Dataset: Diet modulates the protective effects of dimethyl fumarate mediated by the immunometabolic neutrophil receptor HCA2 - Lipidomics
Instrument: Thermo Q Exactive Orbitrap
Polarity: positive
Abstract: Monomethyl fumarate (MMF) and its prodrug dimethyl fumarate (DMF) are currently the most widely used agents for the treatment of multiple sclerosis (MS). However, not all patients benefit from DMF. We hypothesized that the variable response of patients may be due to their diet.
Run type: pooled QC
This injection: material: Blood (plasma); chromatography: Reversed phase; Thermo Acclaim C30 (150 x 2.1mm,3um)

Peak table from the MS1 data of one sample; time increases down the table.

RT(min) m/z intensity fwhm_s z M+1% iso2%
6.33 1154.7517 1.9e5 8 1 81 34
6.33 973.6469 1.8e5 36 1 65 -
6.33 988.3217 1.7e5 38 - - -
6.33 959.9804 1.2e5 23 - - -
6.35 928.9517 2.5e5 44 3 87 -
6.40 850.2529 1.3e5 9 1 83 64
6.42 686.1829 4.9e5 9 1 64 49
6.42 1138.7575 1.9e5 8 1 72 28
6.42 1159.6883 1.5e5 9 1 68 31
6.42 1143.7123 1.2e5 8 1 73 35
6.44 928.6166 1.9e5 59 - - -
6.44 959.6447 1.3e5 27 - - -
6.46 691.5390 2.6e5 11 1 39 -
6.46 944.6333 1.3e5 28 3 91 -
6.46 930.2945 1.0e5 27 - - -
6.48 752.5234 1.7e5 15 1 49 -
6.51 626.2159 3.5e5 8 1 61 37
6.51 899.2664 1.4e5 33 3 130 -
6.53 576.4661 2.5e5 9 1 32 -
6.53 620.4301 1.7e5 9 1 33 -
6.53 913.9416 1.6e5 46 3 143 -
6.53 929.6209 1.4e5 41 1 57 -
6.53 598.4480 1.1e5 9 1 32 -
6.53 722.5340 1.0e5 27 - - -
6.60 592.4707 1.8e5 14 1 34 -
6.60 884.5904 1.0e5 45 3 130 -
6.64 447.3449 7.8e5 18 1 28 4
6.64 594.4499 5.0e5 11 1 33 8
6.64 479.3710 5.0e5 9 1 28 5
6.64 828.5553 4.4e5 15 1 51 -
6.64 567.4389 2.7e5 14 1 39 -
6.64 562.4837 1.4e5 14 1 38 -
6.66 717.5552 4.6e5 11 1 43 12
6.66 739.5371 1.2e5 9 1 41 -
6.71 620.4923 1.1e5 8 - - -
6.73 566.4549 2.5e5 15 1 31 8
6.73 1261.7653 1.3e5 10 1 69 28
6.73 1215.7701 1.2e5 11 - - -
6.73 1210.8149 1.0e5 10 - - -
6.75 469.3291 9.7e5 9 1 33 5
6.78 878.5705 5.0e5 12 1 58 18
6.78 728.5221 4.1e5 25 - - -
6.85 599.4281 1.5e5 11 1 45 -
6.85 832.5129 1.4e5 11 - - -
6.85 1247.7563 1.1e5 17 1 74 42
6.91 802.5944 1.7e5 17 1 33 -
6.91 729.5258 1.6e5 26 1 31 -
6.91 806.8859 1.4e5 16 1 24 -
6.94 697.5246 3.4e6 12 1 43 10
6.94 765.5122 4.5e5 10 1 37 13
6.94 801.5987 1.7e5 7 - - -
6.94 833.4985 1.5e5 8 1 46 -
6.94 901.4867 1.5e5 11 1 48 -
6.94 512.4666 1.4e5 15 - - -
6.94 969.4752 1.3e5 10 1 51 -
6.94 755.4869 1.0e5 13 1 45 48
6.96 778.5368 5.0e6 13 1 46 -
6.96 772.5479 5.4e5 17 1 46 -
6.96 822.5627 2.0e5 26 1 45 -
6.96 638.4507 1.4e5 10 1 40 -
6.96 791.8755 1.1e5 10 1 59 -
6.99 800.5188 6.8e5 13 1 49 -
6.99 810.5270 3.4e5 9 1 54 -
6.99 868.5077 1.6e5 12 1 49 -
7.01 783.5905 3.6e5 9 1 46 19
7.01 788.5456 3.2e5 9 1 50 -
7.01 804.6118 1.5e5 9 - - -
7.01 480.2765 1.3e5 14 - - -
7.01 1213.7480 1.3e5 13 - - -
7.01 794.5288 1.2e5 19 - - -
7.01 946.5019 1.2e5 6 - - -
7.01 878.5151 1.1e5 9 - - -
7.04 1210.8104 4.1e6 10 1 79 29
7.04 1215.7656 2.9e6 10 1 68 33
7.04 1231.7392 1.5e6 10 1 92 39
7.04 1252.8331 3.4e5 8 1 66 34
7.04 608.4631 2.9e5 13 1 42 -
7.04 1208.7967 2.1e5 10 1 73 -
7.04 792.2100 1.9e5 17 3 78 -
7.04 777.1996 1.7e5 12 1 50 -
7.04 1214.7525 1.6e5 8 - - -
7.04 836.4617 1.2e5 15 1 54 -
7.07 1372.7923 3.7e6 10 1 77 34
7.07 1389.8191 1.3e6 10 1 77 34
7.07 521.3798 6.4e5 10 1 30 -
7.07 1416.7547 5.4e5 10 1 87 36
7.07 719.8725 3.4e5 9 2 68 -
7.07 516.4243 3.0e5 8 1 42 -
7.07 1484.7442 2.5e5 10 1 76 36
7.07 748.5472 2.2e5 16 - - -
7.07 957.6577 1.2e5 16 2 106 -
7.07 1474.7134 1.1e5 9 1 83 -
7.07 1354.7843 1.1e5 9 - - -
7.10 700.4871 2.6e6 13 1 42 10
7.10 1394.7737 1.9e6 10 1 80 32
7.10 768.4744 5.1e5 15 1 42 -
7.10 1226.8048 3.0e5 11 1 72 25
7.10 944.5372 2.8e5 13 1 64 -
7.10 727.5346 2.3e5 10 - - -
7.10 830.5535 2.2e5 23 - - -
7.10 762.5251 2.0e5 15 3 108 -
7.10 599.5017 1.7e5 10 1 52 -
7.12 826.5336 1.9e6 16 1 48 -
7.12 494.5645 1.5e6 10 1 37 9
7.12 705.5526 9.3e5 10 1 42 9
7.12 798.5625 5.7e5 18 1 49 -
7.12 777.8685 1.8e5 21 - - -
7.12 820.5456 1.4e5 19 - - -
7.12 829.5497 1.3e5 12 - - -
7.12 785.4644 1.0e5 16 - - -
7.12 1012.5246 1.0e5 10 - - -
7.16 896.5367 4.5e5 10 1 41 -
7.16 894.5213 4.2e5 19 1 41 -
7.16 808.5156 1.6e5 13 1 46 -
7.18 874.5551 1.9e6 11 1 42 88
7.18 791.5269 8.3e5 13 1 38 8
7.18 794.4909 4.3e5 13 1 34 -
7.18 859.5149 2.9e5 11 1 36 -
7.18 927.5010 2.6e5 13 1 45 -
7.18 748.1843 1.9e5 19 3 88 -
7.18 781.4973 1.7e5 11 1 50 47
7.18 739.5126 1.6e5 10 1 42 -
7.18 995.4893 1.6e5 11 - - -
7.18 664.4668 1.3e5 8 1 50 -
7.18 683.5468 1.1e5 11 - - -
7.18 719.5679 1.0e5 12 1 73 -
7.18 849.4857 1.0e5 11 1 72 -
7.21 726.5030 1.7e6 14 1 41 -
7.21 1430.8352 2.2e5 9 1 71 -
7.21 1169.7132 2.1e5 8 1 79 -
7.21 733.8425 1.4e5 27 - - -
7.21 648.5060 1.2e5 9 - - -
7.24 597.4866 2.3e5 12 1 50 -
7.24 647.5025 1.7e5 10 - - -
7.24 445.3662 1.5e5 11 - - -
7.24 813.5378 1.1e5 10 1 69 -
7.26 634.4794 1.9e5 13 1 45 -
7.26 747.8499 1.6e5 21 - - -
7.26 1153.7191 1.4e5 9 1 60 -
7.26 1105.6956 1.3e5 10 1 59 -
7.26 1083.7152 1.1e5 9 - - -
7.29 776.5189 2.5e6 14 1 49 -
7.29 801.5962 2.5e5 10 - - -
7.29 980.4820 1.1e5 9 1 46 -
7.31 844.5062 6.0e5 12 1 47 14
7.31 694.5222 3.0e5 9 1 44 -
7.31 912.4929 1.8e5 9 1 46 -
7.31 1243.7504 1.2e5 9 1 54 -
7.33 718.4985 2.1e5 20 - - -
7.33 733.1739 1.7e5 19 3 120 -
7.33 850.5936 1.2e5 21 1 51 -
7.33 803.5993 1.1e5 12 - - -
7.36 829.6779 1.6e5 17 - - -
7.36 762.5042 1.1e5 12 - - -
7.38 796.5451 1.9e5 18 1 58 -
7.38 634.4441 1.3e5 9 - - -
7.38 1217.7447 1.1e5 8 1 64 -
7.41 774.5629 1.1e6 15 1 50 15
7.41 988.5249 3.6e5 13 1 47 -
7.41 1056.5130 2.0e5 15 1 62 -
7.41 590.4800 1.6e5 11 1 42 -
7.41 1212.7906 1.6e5 11 1 87 -
7.41 1068.7317 1.2e5 20 2 108 -
7.44 608.4636 4.4e6 14 1 35 8
7.44 920.5373 1.4e6 14 1 52 14
7.44 938.5068 2.8e5 17 1 46 25
7.44 718.8333 2.5e5 15 3 67 -
7.44 910.5080 2.5e5 12 1 51 45
7.44 937.5277 2.5e5 13 - - -
7.44 868.5233 2.4e5 11 1 53 -
7.44 924.2677 2.3e5 9 1 66 58
7.44 780.6270 2.3e5 12 - - -
7.44 1006.4973 2.1e5 14 - - -
7.44 1046.7192 1.9e5 11 2 105 -
7.44 703.8232 1.9e5 11 3 104 -
7.44 1124.5004 1.6e5 14 1 52 -
7.44 1219.5329 1.4e5 9 - - -
7.44 839.6001 1.3e5 17 - - -
7.44 978.4952 1.2e5 9 - - -
7.46 870.5215 1.2e6 18 1 56 -
7.46 630.4455 9.0e5 12 1 33 9
7.46 727.5736 7.5e5 14 1 41 13
7.46 830.4860 3.2e5 11 - - -
7.46 742.5364 3.1e5 17 1 55 -
7.46 1024.7064 2.9e5 20 2 73 -
7.46 689.1484 2.2e5 22 3 97 -
7.46 860.4918 2.2e5 17 1 69 -
7.46 1237.7851 1.7e5 6 1 72 -
7.46 830.6749 1.5e5 14 - - -
7.46 1074.4842 1.3e5 14 1 61 -
7.46 1197.5511 1.3e5 11 - - -
7.46 1192.4862 1.2e5 9 - - -
7.46 819.5109 1.1e5 12 - - -
7.46 777.5861 1.0e5 15 1 70 -
7.46 889.6186 1.0e5 11 - - -
7.49 760.1986 5.4e5 10 1 68 52
7.49 677.5582 3.8e5 12 1 40 14
7.49 956.4802 2.6e5 15 - - -
7.49 749.5550 2.3e5 14 1 40 -
7.49 699.5390 1.7e5 11 1 40 -
7.49 573.4868 1.6e5 10 1 46 -
7.49 1119.5042 1.5e5 14 - - -
7.49 884.5355 1.4e5 15 - - -
7.49 866.4901 1.4e5 11 - - -
7.49 674.4723 1.2e5 26 - - -
7.49 789.5849 1.1e5 11 - - -
7.49 834.5219 1.0e5 15 - - -
7.52 820.5061 1.9e6 15 1 43 11
7.52 623.5021 1.2e6 11 1 47 9
7.52 798.5624 6.3e5 14 1 53 -
7.52 768.4945 3.4e5 11 - - -
7.52 810.4766 3.2e5 12 1 47 37
7.52 429.3715 2.5e5 14 1 32 -
7.52 927.4950 2.5e5 11 - - -
7.52 485.3589 2.0e5 9 1 20 -
7.52 839.5521 1.9e5 12 - - -
7.52 693.4450 1.5e5 18 - - -
7.52 1047.7215 1.2e5 15 - - -
7.52 878.4641 1.2e5 14 - - -
7.52 468.3558 1.2e5 7 1 36 -
7.52 1092.4569 1.2e5 18 - - -
7.54 900.5572 3.7e5 9 1 47 -
7.54 1474.8372 3.6e5 11 1 98 46
7.54 888.4911 3.5e5 15 1 49 22
7.54 905.5154 3.4e5 9 1 56 -
7.54 738.6453 3.1e5 17 1 63 -
7.54 1491.8666 2.6e5 11 1 70 40
7.54 1024.4677 2.3e5 12 1 39 -
7.54 760.6271 1.1e5 9 - - -
7.54 720.5383 1.0e5 7 - - -
7.57 1496.8209 2.6e5 9 1 99 -
7.61 894.5233 3.0e5 12 - - -
7.61 769.4964 1.7e5 14 - - -
7.64 826.5341 1.3e6 12 - - -
7.64 721.5844 1.2e6 13 1 37 10
7.64 809.6821 5.8e5 13 1 43 -
7.64 1227.7525 4.0e5 12 - - -
7.64 1249.7361 2.8e5 11 1 86 -
7.64 1050.4835 2.8e5 17 1 59 -
7.64 1002.6919 2.7e5 23 1 65 -
7.64 831.6591 2.1e5 12 1 63 -
7.64 883.5302 1.5e5 12 - - -
7.64 652.4650 1.1e5 11 - - -
7.66 711.5396 3.9e6 12 1 42 9
7.66 792.5517 3.0e6 14 1 52 16
7.66 880.5821 7.7e5 14 1 53 24
7.66 803.6012 7.1e5 14 - - -
7.66 914.5084 6.2e5 16 1 47 -
7.66 814.5339 4.9e5 14 - - -
7.66 519.3642 4.9e5 10 1 31 -
7.66 836.4931 4.6e5 16 1 65 39
7.66 982.4948 3.9e5 17 1 64 -
7.66 743.5681 3.4e5 13 1 41 -
7.66 514.4091 3.0e5 10 - - -
7.66 700.2314 2.9e5 8 1 64 -
7.66 980.6791 2.8e5 19 - - -
7.66 756.4611 1.8e5 7 - - -
7.66 497.3820 1.8e5 10 - - -
7.66 1118.4706 1.5e5 17 - - -
7.66 1123.5327 1.5e5 19 - - -
7.66 674.8067 1.4e5 10 - - -
7.66 849.5278 1.4e5 17 - - -
7.66 649.5169 1.2e5 17 - - -
7.71 846.5210 3.3e6 19 1 46 14
7.71 756.6238 5.5e5 22 1 46 -
7.71 794.5093 5.0e5 21 1 51 29
7.71 756.6095 3.8e5 20 - - -
7.71 825.5847 3.4e5 14 - - -
7.71 824.5774 2.5e5 20 - - -
7.71 815.5984 2.3e5 24 1 46 -
7.71 1534.0781 2.1e5 17 1 102 103
7.71 788.5198 2.0e5 16 - - -
7.74 844.5224 1.1e6 14 1 54 -
7.74 964.5231 1.1e6 14 1 60 17
7.74 1584.0938 9.4e5 11 1 87 -
7.74 913.5265 8.7e5 13 - - -
7.74 1634.1102 8.7e5 8 1 111 63
7.74 886.5068 7.4e5 14 1 68 51
7.74 1032.5104 7.3e5 11 1 56 -
7.74 1562.1124 7.2e5 11 1 116 -
7.74 1612.1259 6.1e5 8 1 65 57
7.74 865.6181 5.3e5 16 1 48 -
7.74 829.0489 4.8e5 8 - - -
7.74 1100.4987 4.3e5 13 1 47 -
7.74 804.0428 3.9e5 16 - - -
7.74 1512.0963 3.4e5 9 1 74 -
7.74 549.4866 3.0e5 16 - - -
7.74 910.5486 2.9e5 14 1 73 -
7.74 738.5034 2.8e5 11 - - -
7.74 1003.1940 2.5e5 26 - - -
7.74 955.4954 2.4e5 16 - - -
7.74 445.3663 2.4e5 11 - - -
7.74 1206.3208 2.1e5 13 2 162 -
7.74 1022.4819 1.9e5 10 - - -
7.74 1559.0801 1.8e5 20 - - -
7.74 1168.4853 1.8e5 17 1 71 -
7.74 974.4786 1.7e5 20 - - -
7.74 831.4951 1.7e5 14 - - -
7.74 597.4855 1.7e5 10 - - -
7.74 835.6004 1.5e5 12 - - -
7.74 981.5130 1.4e5 13 - - -
7.74 1042.4649 1.2e5 17 - - -
7.74 793.0524 1.1e5 15 - - -
7.74 928.5272 1.0e5 17 - - -
7.74 704.5724 9.9e4 13 - - -
7.78 734.5752 7.7e5 8 1 40 -
7.78 554.5123 6.2e5 8 - - -
7.78 692.5217 4.4e5 16 1 66 -
7.78 572.5234 4.2e5 10 1 37 -
7.78 981.1809 4.0e5 19 - - -
7.78 958.6639 3.7e5 17 - - -
7.78 815.5417 3.5e5 19 - - -
7.78 640.5854 2.6e5 10 - - -
7.78 1195.5348 2.5e5 16 1 97 -
7.78 1173.5472 2.4e5 31 1 80 -
7.78 981.6809 2.3e5 19 - - -
7.78 719.4595 2.0e5 27 1 40 -
7.78 954.4969 2.0e5 10 - - -
7.78 607.3888 1.9e5 8 - - -
7.78 1145.5187 1.6e5 16 - - -
7.78 828.4682 1.6e5 11 - - -
7.78 1090.4693 1.5e5 17 - - -
7.78 978.5380 1.5e5 14 - - -
7.78 762.5639 1.2e5 16 - - -
7.78 864.6184 1.2e5 10 - - -
7.82 937.6538 1.3e5 9 - - -
7.84 1637.0553 2.2e5 6 1 118 -
7.84 1608.0904 2.0e5 16 1 98 -
7.87 719.5683 3.3e6 13 1 45 -
7.87 818.5667 1.7e6 19 1 49 18
7.87 764.5570 9.5e5 13 1 48 -
7.87 741.5514 7.2e5 13 1 58 -
7.87 1039.4694 7.1e5 10 1 74 24
7.87 1740.0365 4.6e5 8 - - -
7.87 1107.4558 4.5e5 8 1 40 -
7.87 959.1682 4.3e5 19 2 65 -
7.87 961.4539 3.8e5 12 - - -
7.87 1709.0553 3.6e5 6 1 96 -
7.87 840.5492 3.4e5 15 - - -
7.87 1764.0217 2.7e5 7 - - -
7.87 1735.0774 2.5e5 7 - - -
7.87 988.4740 2.2e5 6 - - -
7.87 1660.0458 2.0e5 8 - - -
7.87 623.3846 1.9e5 11 - - -
7.87 985.4969 1.7e5 8 - - -
7.87 639.4938 1.7e5 6 - - -
7.87 1029.4420 1.7e5 6 - - -
7.87 860.4942 1.5e5 8 - - -
7.87 1121.4747 1.4e5 6 - - -
7.87 1537.0971 1.4e5 14 - - -
7.87 839.6016 1.1e5 8 - - -
7.90 903.4951 3.7e6 10 1 44 15
7.90 859.5308 2.5e6 10 1 58 20
7.90 971.4828 1.3e6 10 1 58 16
7.90 724.6301 5.4e5 11 1 46 -
7.90 1783.9978 4.7e5 8 1 87 -
7.90 937.1541 3.5e5 18 - - -
7.90 792.0416 2.7e5 14 - - -
7.90 1175.4462 2.6e5 7 - - -
7.90 802.5924 2.4e5 29 - - -
7.90 725.5801 2.0e5 12 - - -
7.90 1742.0459 2.0e5 13 - - -
7.90 786.5411 1.8e5 11 - - -
7.90 1053.4854 1.8e5 8 - - -
7.90 897.4780 1.4e5 6 - - -
7.90 313.2725 1.2e5 7 - - -
7.92 746.6125 1.8e5 9 - - -
7.92 567.4380 1.1e5 17 - - -
7.92 796.5432 1.1e5 9 - - -
7.95 718.5368 1.1e6 16 1 41 15
7.95 1610.1095 6.3e5 14 1 97 -
7.95 1685.0541 6.2e5 13 1 103 82
7.95 1663.0695 5.8e5 11 1 93 81
7.95 1641.0873 5.0e5 14 1 103 37
7.95 1087.6841 4.2e5 11 1 66 -
7.95 1538.1119 3.8e5 11 1 90 -
7.95 790.5721 2.5e5 19 1 45 -
7.95 740.5193 2.1e5 18 1 58 -
7.95 954.5399 2.0e5 15 1 64 -
7.95 714.5042 1.2e5 27 - - -
7.95 624.3901 1.2e5 15 - - -
7.95 751.5656 1.1e5 12 - - -
7.99 586.4368 3.8e6 12 1 42 10
7.99 1586.1087 2.7e6 11 1 100 66
7.99 1564.1268 1.9e6 11 1 92 49
7.99 940.5239 1.5e6 15 1 64 14
7.99 889.5262 1.1e6 15 1 51 15
7.99 608.4192 9.4e5 12 1 46 -
7.99 805.0521 9.3e5 12 1 22 -
7.99 1008.5115 7.5e5 17 1 60 25
7.99 841.6164 6.7e5 15 1 53 -
7.99 1689.0874 6.6e5 11 1 93 59
7.99 1076.5007 6.4e5 15 1 36 -
7.99 738.5402 5.8e5 14 1 41 -
7.99 1711.0688 4.9e5 12 1 101 -
7.99 911.6150 4.6e5 12 1 62 -
7.99 745.4782 4.4e5 14 1 43 -
7.99 1667.1053 4.2e5 11 1 108 -
7.99 1182.8247 3.9e5 8 - - -
7.99 1065.4852 3.7e5 11 1 72 -
